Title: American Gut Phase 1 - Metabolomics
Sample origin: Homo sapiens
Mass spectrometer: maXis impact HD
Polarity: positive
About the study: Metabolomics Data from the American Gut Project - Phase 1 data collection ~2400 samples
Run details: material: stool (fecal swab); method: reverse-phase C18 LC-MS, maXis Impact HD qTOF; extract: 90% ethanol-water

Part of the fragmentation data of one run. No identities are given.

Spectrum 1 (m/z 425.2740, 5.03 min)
87.043 22
89.058 124
102.067 48
109.102 36
119.085 20
124.071 21
127.110 27
128.116 21
133.084 152
151.109 21
171.138 1000
172.142 62
177.109 100
191.173 21
193.051 22
210.121 33
221.145 44
263.147 21
283.225 20
289.161 21
303.148 20
303.223 30
315.200 20
414.261 31
416.079 34
422.249 21
422.731 32
423.195 66

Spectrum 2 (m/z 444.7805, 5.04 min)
89.057 96
102.066 25
127.110 63
131.080 21
133.083 94
144.078 38
147.112 25
165.071 24
166.081 23
171.137 1000
172.141 73
177.111 31
196.087 31
199.126 27
210.120 23
218.105 24
229.147 25
251.152 33
267.176 23
276.147 22
317.199 28
375.182 27
391.143 22
401.175 26
429.123 36
442.213 24
443.199 22
443.260 27

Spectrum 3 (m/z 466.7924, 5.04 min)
89.059 96
102.028 31
133.084 135
171.137 1000
172.130 34
177.110 41
188.099 60
200.123 27
210.119 49
221.134 30
246.136 30
251.086 31
251.154 39
268.117 30
276.155 38
287.147 29
295.180 27
317.189 35
332.130 32
333.170 29
355.127 71
385.240 29
391.144 31
401.202 27
455.798 34
458.289 27
459.205 35

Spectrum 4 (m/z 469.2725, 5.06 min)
89.060 348
95.049 80
127.111 191
130.085 85
133.084 402
137.049 77
139.073 113
163.118 116
171.137 1000
173.130 101
177.111 165
193.050 101
218.105 111
225.010 82
225.102 77
233.053 98
243.012 77
245.203 90
255.974 88
409.161 77
409.240 108
421.834 103
447.170 121
451.930 124
455.282 85
466.260 124
467.220 217
469.269 871

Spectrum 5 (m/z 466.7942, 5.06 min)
127.108 65
133.091 73
135.099 47
144.079 56
149.094 48
152.056 53
164.104 47
171.137 1000
172.143 123
175.099 44
196.004 44
207.125 54
222.973 75
255.194 48
273.172 68
309.208 56
321.122 44
337.112 62
338.131 48
346.145 45
355.127 48
373.134 64
387.005 50
391.149 76
396.761 44
414.157 67
446.077 54
458.275 89

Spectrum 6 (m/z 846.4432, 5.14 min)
119.085 494
120.088 63
129.053 53
135.079 219
136.085 13
147.063 14
281.138 129
282.142 32
295.119 12
415.213 1000
416.217 275
417.215 34
432.169 12
432.238 344
433.244 94
434.243 14
437.193 319
438.197 34

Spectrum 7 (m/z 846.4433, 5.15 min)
119.085 457
120.088 54
129.054 23
135.079 199
136.084 11
147.064 28
148.066 12
281.139 106
282.144 28
295.116 12
415.146 15
415.211 1000
416.216 258
417.219 32
432.164 12
432.237 356
433.241 92
434.245 19
437.194 351
438.197 40

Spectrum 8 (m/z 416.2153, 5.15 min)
91.053 16
107.084 28
117.068 12
119.084 1000
120.088 106
129.053 32
133.063 22
135.080 167
136.084 15
147.064 13
281.138 30
416.215 23

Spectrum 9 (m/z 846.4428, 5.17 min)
111.042 17
117.069 20
119.085 817
120.087 36
129.055 37
135.080 226
136.083 27
149.090 15
179.085 16
181.105 15
281.141 187
282.143 36
283.149 14
353.179 15
393.216 18
399.215 18
415.211 1000
416.175 27
416.216 260
417.221 47
425.244 29
432.236 301
433.239 67
434.244 18
436.977 17
437.194 286
438.201 38
581.261 15

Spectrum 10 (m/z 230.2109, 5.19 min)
85.098 81
123.078 58
184.206 89
202.187 42
202.217 499
203.219 110
212.197 220
212.237 66
230.209 1000

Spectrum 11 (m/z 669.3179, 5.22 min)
77.036 77
95.085 112
147.077 84
198.143 58
219.124 61
221.134 124
248.215 77
273.021 72
314.175 65
323.203 70
331.196 89
335.138 63
335.156 65
336.079 77
349.180 77
357.146 1000
357.266 70
358.154 210
359.144 68
360.154 61
411.204 79
490.255 75
606.352 77
629.320 89
633.319 61
667.088 79
667.354 84
669.311 126

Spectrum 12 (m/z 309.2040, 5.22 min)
77.004 80
98.983 112
122.035 75
124.933 40
129.088 72
135.116 90
155.001 55
167.015 42
183.123 82
193.017 80
231.100 40
247.133 55
266.242 75
270.282 55
291.189 57
307.682 40
309.201 1000
